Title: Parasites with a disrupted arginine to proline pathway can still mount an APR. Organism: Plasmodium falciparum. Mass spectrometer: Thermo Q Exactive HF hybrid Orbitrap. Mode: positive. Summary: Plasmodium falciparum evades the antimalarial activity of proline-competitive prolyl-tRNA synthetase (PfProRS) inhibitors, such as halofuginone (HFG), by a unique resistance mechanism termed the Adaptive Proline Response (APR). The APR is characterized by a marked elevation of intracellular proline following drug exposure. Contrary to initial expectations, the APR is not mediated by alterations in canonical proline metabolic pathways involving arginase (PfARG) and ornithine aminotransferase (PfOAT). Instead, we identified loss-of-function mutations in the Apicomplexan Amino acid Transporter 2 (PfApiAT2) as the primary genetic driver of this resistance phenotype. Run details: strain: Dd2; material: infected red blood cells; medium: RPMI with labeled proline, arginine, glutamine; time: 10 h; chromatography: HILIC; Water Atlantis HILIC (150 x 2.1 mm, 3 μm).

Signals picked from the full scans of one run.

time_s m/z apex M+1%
27 123.079 1.6e6 -
27 198.185 1.1e6 12
27 100.075 1.0e6 -
27 196.169 6.8e5 11
27 212.074 5.2e5 7
27 100.075 3.7e5 -
28 199.188 1.3e6 6
28 194.154 1.1e6 11
29 141.000 2.9e6 5
29 130.159 4.8e5 -
29 145.170 1.3e6 -
29 163.133 1.3e6 -
29 77.038 8.2e5 8
29 173.201 6.5e5 -
29 215.089 6.4e5 -
29 212.074 6.2e5 10
29 195.087 5.9e5 -
29 100.075 3.4e6 6
29 231.116 1.7e6 9
29 197.173 5.7e5 -
29 171.149 5.2e5 12
30 279.092 9.8e5 19
30 158.027 3.5e6 -
30 163.133 1.2e6 12
30 169.170 5.4e5 -
31 145.170 9.7e5 -
31 195.087 6.8e5 -
31 173.201 9.2e5 -
31 202.236 5.9e5 -
32 118.065 6.3e5 -
32 171.185 1.8e6 -
32 202.236 5.9e5 -
33 100.075 3.2e6 -
33 163.133 1.1e6 -
33 146.154 5.5e5 -
34 196.169 3.1e6 -
34 128.143 2.5e6 -
34 171.185 2.3e6 11
34 100.112 1.5e6 6
34 118.123 1.5e6 7
